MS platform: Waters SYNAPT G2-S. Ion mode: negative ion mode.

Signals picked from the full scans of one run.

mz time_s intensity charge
153.981 19 1.5e3 -
182.929 36 8.1e2 -
193.095 45 5.5e2 -
421.212 51 4.9e3 -
233.159 57 4.5e3 -
250.147 68 1.7e3 -
473.262 74 4.9e2 -
967.584 184 4.3e2 -
737.436 202 4.5e2 1
381.235 207 6.4e2 -
838.423 210 6.0e2 -
431.175 210 4.7e2 -
353.193 213 9.2e2 -
313.163 213 6.2e2 -
367.222 213 5.4e2 -
788.916 216 5.6e2 -
395.249 216 4.3e2 -
377.263 219 5.9e2 -
962.568 219 5.9e2 1
966.581 222 7.2e2 -
381.222 222 5.5e2 -
505.311 222 5.3e2 1
307.154 222 5.0e2 -
736.428 225 1.4e3 -
515.304 225 5.3e2 -
491.320 231 5.8e2 -
381.182 231 5.2e2 -
463.290 231 4.4e2 -
199.103 236 4.3e2 -
499.341 236 4.1e2 -
357.155 239 4.2e2 -
466.287 242 5.0e2 -
221.159 242 5.0e2 -
477.304 245 4.5e2 -
385.188 245 4.3e2 -
412.178 248 5.0e2 -
379.146 248 4.6e2 -
282.251 248 4.1e2 -
384.183 254 2.0e3 -
171.955 254 4.8e2 -
284.267 257 1.0e3 -
225.019 257 6.8e2 -
791.431 257 5.8e2 1
658.358 260 6.3e2 -
356.154 268 1.5e3 -
355.150 271 3.5e3 -
385.182 274 6.6e2 -
741.443 277 5.2e2 -
1064.559 289 6.8e2 -
805.349 294 7.6e2 1
118.935 297 9.8e2 -
259.038 297 4.5e2 -
257.043 303 4.2e2 -
962.570 306 4.9e2 1
611.275 312 5.8e2 -
737.429 318 4.3e2 -
353.134 338 4.7e2 -
941.565 344 7.5e2 -
716.426 344 4.0e2 -
187.943 358 4.2e2 -
805.352 367 5.9e2 -
116.932 367 5.0e2 -
941.569 373 5.1e2 -
239.132 376 5.0e2 -
1063.564 387 5.7e2 -
267.146 390 4.6e2 -
611.275 399 5.0e2 -
1064.557 431 4.8e2 -
949.596 460 6.2e2 -
942.566 489 4.2e2 -
724.455 496 4.2e2 -
431.176 499 4.7e2 -
804.044 511 8.7e2 1
803.044 514 9.0e2 -
1175.667 514 4.9e2 -
1063.558 518 6.5e2 -
962.567 528 5.8e2 -
737.431 543 7.3e2 -
743.085 557 1.1e3 1
223.032 557 4.0e2 -
940.571 560 6.2e2 -
581.491 566 7.1e2 -
313.162 569 5.6e2 -
839.420 569 5.4e2 -
805.348 583 7.2e2 -
187.944 583 5.6e2 -
333.129 592 4.1e2 -
367.224 621 4.2e2 -
658.360 633 4.9e2 1
1064.565 653 5.0e2 1
267.146 659 4.3e2 -
327.121 659 4.1e2 -
393.160 662 8.8e2 -
640.585 670 9.2e2 -
341.197 714 7.5e2 -
839.418 757 5.4e2 -
247.812 769 6.0e2 -
424.161 798 4.3e2 -
475.153 804 4.1e2 -
264.161 807 1.4e3 -
473.261 807 1.3e3 -
381.233 807 8.0e2 -
367.221 807 6.9e2 -
395.246 807 4.5e2 -
341.192 810 1.3e3 1
505.311 810 1.0e3 1
377.262 810 7.5e2 -
183.018 810 5.0e2 -
413.221 810 4.8e2 -
395.232 810 4.2e2 -
501.289 815 1.2e4 1
465.284 815 2.4e3 1
515.304 815 1.5e3 1
788.913 815 9.7e2 -
1063.553 815 9.7e2 1
966.576 815 6.2e2 1
207.074 815 6.2e2 -
477.303 815 6.1e2 -
249.117 815 6.0e2 -
792.429 815 5.7e2 -
431.172 815 4.8e2 -
367.276 815 4.7e2 -
600.340 815 4.4e2 -
473.286 815 4.2e2 -
837.414 818 3.9e3 1
235.104 818 2.8e3 -
379.257 818 2.0e3 1
658.356 818 1.7e3 1
221.088 818 1.4e3 -
253.218 818 1.2e3 -
696.503 818 1.1e3 -
491.318 818 1.1e3 -
505.329 818 7.2e2 -
726.335 818 6.1e2 1
509.431 818 5.8e2 -
616.314 818 5.4e2 1
570.311 818 5.1e2 -
631.453 818 5.0e2 -
267.232 818 4.9e2 -
322.209 818 4.8e2 -
385.180 818 4.7e2 -
498.283 818 4.6e2 -
638.379 818 4.4e2 -
499.338 818 4.3e2 -
255.234 821 3.3e3 1
281.247 821 3.0e3 1
939.564 821 1.7e3 -
393.159 821 1.4e3 -
381.162 821 1.2e3 -
356.153 821 1.0e3 -
788.918 821 9.9e2 -
383.341 821 9.2e2 -
544.282 821 9.0e2 1
941.562 821 8.6e2 1
351.211 821 7.3e2 -
653.456 821 7.2e2 1
623.534 821 5.8e2 -
383.305 821 4.8e2 -
641.385 821 4.8e2 -
371.233 821 4.6e2 -
313.168 821 4.6e2 -
441.184 821 4.3e2 -
599.344 821 4.2e2 -
291.079 821 4.2e2 -
669.412 821 4.2e2 -
281.139 821 4.1e2 -
283.263 824 6.0e3 1
683.376 824 1.7e3 -
299.256 824 1.6e3 -
730.386 824 1.5e3 1
279.232 824 1.1e3 -
627.414 824 1.0e3 -
533.357 824 9.3e2 1
369.291 824 8.1e2 -
519.344 824 7.2e2 -
569.302 824 6.4e2 -
485.325 824 6.2e2 -
495.417 824 5.9e2 -
598.469 824 5.5e2 -
421.211 824 5.4e2 -
249.034 824 5.4e2 -
315.249 824 5.0e2 -
595.337 824 4.9e2 -
295.179 824 4.4e2 -
491.334 827 2.2e3 1
691.488 827 2.0e3 -
709.511 827 2.0e3 1
321.205 827 1.7e3 -
684.381 827 1.4e3 1
714.427 827 1.1e3 -
641.335 827 1.1e3 1
279.161 827 9.8e2 -
612.355 827 8.8e2 -
791.430 827 8.7e2 1
479.352 827 8.4e2 -
668.473 827 7.1e2 -
614.354 827 5.8e2 -
571.312 827 5.4e2 -
382.167 827 5.3e2 -
411.334 827 5.1e2 -
263.132 827 5.0e2 -
966.581 827 4.9e2 -
409.296 827 4.9e2 -
694.487 827 4.8e2 -
395.303 827 4.7e2 -
381.182 827 4.6e2 -
474.264 827 4.6e2 -
840.415 827 4.3e2 -
735.488 827 4.2e2 -
775.430 827 4.1e2 -
383.178 830 4.8e3 -
772.428 830 2.1e3 1
723.525 830 2.1e3 -
726.572 830 1.5e3 1
425.347 830 9.8e2 -
613.357 830 8.5e2 -
379.146 830 7.1e2 -
749.479 830 7.0e2 -
453.376 830 6.7e2 -
439.362 830 6.7e2 -
397.319 830 6.4e2 -
637.376 830 6.4e2 -
639.441 830 4.7e2 -
681.572 830 4.5e2 -
561.456 830 4.4e2 -
552.469 830 4.3e2 -
295.153 830 4.3e2 -
681.483 833 1.8e3 -
940.565 833 1.0e3 -
307.190 833 9.3e2 -
726.427 833 7.9e2 1
716.546 833 6.6e2 -
527.286 833 5.9e2 -
517.362 833 5.3e2 -
397.355 833 5.1e2 -
795.553 833 4.7e2 -
285.242 833 4.4e2 -
737.539 836 2.5e3 1
1054.952 836 8.8e2 1
1101.954 836 6.8e2 1
313.161 836 6.7e2 -
1100.950 836 5.6e2 -
225.153 836 4.5e2 -
449.417 836 4.5e2 -
1175.664 836 4.2e2 -
667.470 839 1.4e3 -
693.486 839 1.0e3 -
467.389 839 6.5e2 -
727.429 839 5.1e2 1
351.174 839 4.0e2 -
789.560 844 7.5e2 1
733.526 844 4.6e2 -
637.548 847 8.1e3 1
627.519 847 1.8e3 1
639.406 847 1.5e3 1
242.945 847 1.3e3 -
1040.992 847 1.1e3 1
1014.998 847 1.0e3 -
1013.001 847 9.8e2 -
411.369 847 7.0e2 -
640.546 847 6.2e2 -
996.992 847 5.8e2 -
601.490 847 5.7e2 -
994.992 847 5.6e2 -
795.532 847 5.6e2 -
600.492 847 4.7e2 -
1085.027 847 4.6e2 -
565.486 847 4.3e2 -
724.529 850 1.1e3 1
381.220 850 7.1e2 -
457.297 850 6.7e2 -
809.568 850 4.8e2 -
489.300 850 4.1e2 -
740.586 853 1.7e3 1
730.560 853 7.4e2 -
782.549 853 4.0e2 -
714.571 856 9.9e2 1
481.403 856 8.2e2 -
737.501 856 6.4e2 -
682.551 856 6.2e2 -
571.464 856 5.2e2 -
201.119 856 4.0e2 -
640.583 859 1.8e3 1
367.348 859 6.9e2 -
291.078 859 4.3e2 -
765.549 862 9.3e2 -
682.487 862 8.4e2 -
529.397 862 5.4e2 -
790.554 862 5.0e2 -
721.499 862 4.5e2 -
817.576 862 4.2e2 -
695.498 865 2.4e3 1
572.398 865 2.4e3 1
581.492 865 1.8e3 1
692.491 865 1.1e3 -
381.362 865 6.4e2 -
654.558 865 5.4e2 -
721.512 865 5.1e2 -
754.599 868 3.4e3 1
744.573 868 1.6e3 1
840.500 868 1.0e3 1
822.577 868 8.8e2 -
698.578 868 8.7e2 -
733.532 868 5.4e2 -
728.585 873 2.8e3 1
765.564 873 1.7e3 -
796.567 873 1.1e3 -
718.558 873 1.1e3 -
599.491 873 9.9e2 -
696.565 873 9.2e2 1
666.559 873 8.8e2 -
789.551 873 7.5e2 -
705.495 873 7.4e2 -
822.569 873 7.3e2 -
821.565 873 5.7e2 -
239.069 873 5.2e2 -
686.539 873 4.8e2 -
1001.647 876 4.4e2 -
241.049 876 4.1e2 -
609.519 879 3.7e3 1
395.376 879 6.9e2 -
387.101 879 4.3e2 -
168.037 879 4.1e2 -
668.573 882 1.8e3 -
477.445 882 1.0e3 -
868.525 882 4.8e2 1
249.187 882 4.5e2 -
367.275 882 4.4e2 -
712.594 885 2.5e3 1
768.613 885 1.8e3 1
751.552 885 1.0e3 1
758.585 885 1.0e3 1
702.563 885 9.6e2 1
491.317 885 5.6e2 -
796.560 885 5.4e2 -
665.576 885 5.3e2 -
755.406 885 5.1e2 -
837.552 885 4.4e2 -
731.472 888 1.5e4 1
710.579 888 2.7e3 1
742.601 888 2.0e3 1
680.572 888 1.4e3 1
700.554 888 1.3e3 1
732.574 888 1.0e3 -
341.191 888 7.8e2 -
955.573 888 7.0e2 -
717.520 888 6.6e2 1
810.582 888 6.5e2 -
751.449 888 6.5e2 -
766.522 888 5.8e2 -
670.547 888 4.2e2 -
344.128 894 8.4e2 -
378.906 894 5.6e2 -
782.629 897 2.3e3 -
682.587 897 1.5e3 1
756.616 902 4.1e3 1
694.587 902 2.6e3 1
726.609 902 1.5e3 -
765.522 902 1.2e3 -
772.602 902 9.0e2 1
423.311 902 8.8e2 -
684.563 902 8.4e2 -
716.579 902 8.3e2 -
747.575 902 6.6e2 -
685.567 902 6.4e2 -
718.566 902 6.0e2 1
798.533 902 4.7e2 -
761.573 902 4.3e2 -
394.162 902 4.3e2 -
724.594 905 2.0e3 1
746.588 905 1.8e3 1
912.531 905 7.4e2 -
777.546 908 1.7e3 1
733.480 908 8.7e2 -
293.210 908 5.3e2 -
719.518 908 5.0e2 -
1094.809 908 4.8e2 -
824.483 908 4.1e2 -
696.603 911 2.7e3 1
686.574 911 9.2e2 -
779.580 911 7.4e2 1
353.206 911 6.0e2 -
737.543 911 4.3e2 -
251.131 911 4.2e2 -
808.640 911 4.1e2 -
763.520 914 3.6e3 -
740.623 914 3.3e3 1
730.594 914 1.4e3 -
767.640 914 9.2e2 -
794.596 914 8.5e2 -
796.643 914 8.3e2 1
868.527 914 5.3e2 -
966.580 914 5.3e2 -
738.609 917 3.1e3 1
770.630 917 1.9e3 1
708.602 917 1.4e3 1
760.601 917 1.0e3 -
753.493 917 6.7e2 1
505.474 917 4.2e2 -
710.616 923 1.8e3 1
